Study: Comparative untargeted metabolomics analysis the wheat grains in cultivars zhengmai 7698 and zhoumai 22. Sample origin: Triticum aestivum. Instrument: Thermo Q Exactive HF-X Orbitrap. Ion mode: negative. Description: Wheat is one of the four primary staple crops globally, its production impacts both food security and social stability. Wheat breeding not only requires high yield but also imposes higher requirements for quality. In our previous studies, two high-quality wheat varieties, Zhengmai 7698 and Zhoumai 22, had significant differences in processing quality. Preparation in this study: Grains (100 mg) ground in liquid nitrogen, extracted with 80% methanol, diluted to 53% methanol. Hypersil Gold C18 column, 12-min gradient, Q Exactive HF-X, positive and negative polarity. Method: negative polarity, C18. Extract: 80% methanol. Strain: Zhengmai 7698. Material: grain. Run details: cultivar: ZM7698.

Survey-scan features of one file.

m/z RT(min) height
754.5034 9.64 3.6e6
677.3752 9.64 3.5e6
109.5125 9.64 2.9e6
626.5728 9.64 2.6e6
659.3655 9.64 2.5e6
772.6257 9.64 2.1e6
491.3221 9.64 2.0e6
109.5150 9.64 1.7e6
109.6240 9.64 1.6e6
726.6258 9.64 1.6e6
323.2590 9.64 1.6e6
104.4008 9.64 1.5e6
812.6258 9.64 1.2e6
109.6265 9.64 1.1e6
652.6243 9.64 1.0e6
698.6307 9.64 1.0e6
816.6209 9.65 4.8e6
457.3324 9.65 2.7e6
522.2841 9.65 2.2e6
975.5821 9.65 2.0e6
770.4987 9.65 1.9e6
796.6314 9.65 1.3e6
540.4357 9.65 1.0e6
600.5213 9.66 3.2e6
397.1351 9.66 2.1e6
327.2903 9.66 1.7e6
449.3114 9.66 1.2e6
471.3116 9.67 3.6e6
417.3375 9.67 1.9e6
299.2589 9.67 1.2e6
1039.5790 9.68 1.9e6
555.5189 9.69 1.7e6
345.2046 9.70 2.0e6
297.2434 9.71 4.9e6
707.2641 9.72 3.1e6
843.2396 9.72 1.5e6
365.2311 9.72 1.2e6
447.2518 9.73 3.5e6
1121.5850 9.73 2.4e6
775.2517 9.73 2.4e6
597.3048 9.74 5.5e6
850.4831 9.77 1.7e6
782.4957 9.78 5.8e6
890.5402 9.78 1.3e6
918.4699 9.78 1.3e6
525.1669 9.78 1.3e6
619.1884 9.79 2.2e6
891.1973 9.79 2.2e6
687.1778 9.79 1.5e6
457.1794 9.79 1.2e6
593.1547 9.79 1.1e6
389.1920 9.79 1.0e6
687.2355 9.80 6.7e6
755.2231 9.80 4.3e6
823.2104 9.80 2.6e6
370.2962 9.80 2.1e6
959.1851 9.80 1.6e6
1027.1717 9.80 1.0e6
661.1427 9.80 1.0e6
634.3340 9.81 5.8e6
321.2045 9.81 5.1e6
702.3216 9.81 3.2e6
477.2239 9.81 2.1e6
770.3098 9.81 1.6e6
838.2963 9.81 1.4e6
906.2836 9.81 1.1e6
546.2817 9.81 1.0e6
446.3767 9.82 7.0e6
353.2484 9.82 2.3e6
352.2856 9.82 1.2e6
471.3117 9.83 5.8e6
301.2173 9.83 4.3e6
299.2227 9.83 1.0e6
718.8558 9.84 3.0e6
367.2637 9.84 2.1e6
583.4944 9.84 2.0e6
630.8866 9.84 1.3e6
337.3113 9.85 5.8e6
445.4052 9.85 5.1e6
817.5145 9.85 3.5e6
457.2960 9.85 2.6e6
152.9948 9.85 2.2e6
734.4781 9.85 2.0e6
397.3114 9.85 1.8e6
427.3218 9.85 1.6e6
221.6522 9.85 1.5e6
461.3639 9.85 1.3e6
415.3219 9.85 1.1e6
845.5184 9.85 1.1e6
281.2485 9.85 5.6e6
804.5763 9.85 3.6e6
271.2278 9.85 3.2e6
299.2590 9.85 3.2e6
373.0450 9.85 1.6e6
337.2749 9.85 1.6e6
1004.6223 9.85 1.5e6
1235.8550 9.85 1.3e6
719.4871 9.85 1.2e6
816.6210 9.86 6.1e6
459.3120 9.86 5.4e6
299.0260 9.86 2.9e6
225.0072 9.86 2.5e6
589.4263 9.86 2.5e6
283.2642 9.86 2.3e6
227.2013 9.86 2.1e6
459.3479 9.86 2.0e6
581.3000 9.86 1.8e6
795.5606 9.86 1.8e6
635.3367 9.86 1.8e6
714.8458 9.86 1.6e6
471.3850 9.86 1.5e6
466.3438 9.86 1.3e6
786.5288 9.86 1.1e6
111.9779 9.86 1.1e6
556.3179 9.86 1.0e6
686.4848 9.86 1.0e6
121.0283 9.87 6.5e6
768.5538 9.87 4.9e6
265.1479 9.87 4.7e6
793.5476 9.87 4.0e6
381.3373 9.87 3.2e6
417.3376 9.87 2.9e6
293.1794 9.87 2.8e6
802.5614 9.87 2.8e6
728.5233 9.87 1.4e6
591.4104 9.87 1.2e6
387.2905 9.88 4.7e6
411.3265 9.88 3.3e6
353.3060 9.88 2.6e6
326.2696 9.88 2.5e6
770.5707 9.88 1.9e6
367.2851 9.88 1.7e6
748.5195 9.88 1.5e6
788.5445 9.88 1.3e6
685.4820 9.89 2.0e6
343.2653 9.89 1.8e6
690.8799 9.89 1.3e6
821.5187 9.89 1.1e6
582.8808 9.90 6.0e6
996.8230 9.90 1.6e6
718.5271 9.90 1.3e6
833.6115 9.90 1.3e6
435.3478 9.90 1.2e6
435.2517 9.90 1.2e6
487.3432 9.90 1.1e6
239.2379 9.90 1.0e6
697.4822 9.91 4.2e6
521.9135 9.91 4.1e6
401.2907 9.91 2.9e6
786.8431 9.91 1.9e6
381.3741 9.91 1.5e6
339.2905 9.91 1.5e6
303.2330 9.91 1.5e6
758.8676 9.91 1.4e6
329.2697 9.91 1.1e6
453.9263 9.92 3.6e6
552.5002 9.92 2.7e6
297.0468 9.92 2.4e6
655.1596 9.92 1.2e6
353.2695 9.92 1.1e6
446.9059 9.93 5.9e6
149.0086 9.93 5.9e6
443.3167 9.93 5.4e6
389.3426 9.93 4.8e6
650.8685 9.93 4.6e6
313.0786 9.93 3.9e6
465.3406 9.93 3.7e6
224.0270 9.93 1.5e6
426.9233 9.93 1.4e6
225.0249 9.93 1.1e6
437.3092 9.93 1.1e6
166.0396 9.93 1.0e6
698.6308 9.93 1.0e6
341.3062 9.93 1.0e6
514.8931 9.94 6.5e6
112.9704 9.94 4.4e6
928.8355 9.94 2.6e6
283.2279 9.94 2.5e6
409.3325 9.94 2.0e6
854.8304 9.94 1.4e6
826.8545 9.94 1.3e6
112.9788 9.94 1.1e6
277.1227 9.94 1.0e6
536.8845 9.94 1.0e6
116.9273 9.95 6.1e6
860.8477 9.95 5.1e6
239.0595 9.95 3.9e6
309.2049 9.95 3.9e6
411.3482 9.95 3.4e6
493.3723 9.95 2.8e6
578.8689 9.95 2.5e6
510.8814 9.95 2.5e6
362.9408 9.95 1.9e6
646.8570 9.95 1.7e6
494.9109 9.95 1.7e6
664.6253 9.95 1.6e6
562.8986 9.95 1.6e6
698.8732 9.95 1.3e6
726.6253 9.95 1.3e6
470.2570 9.95 1.3e6
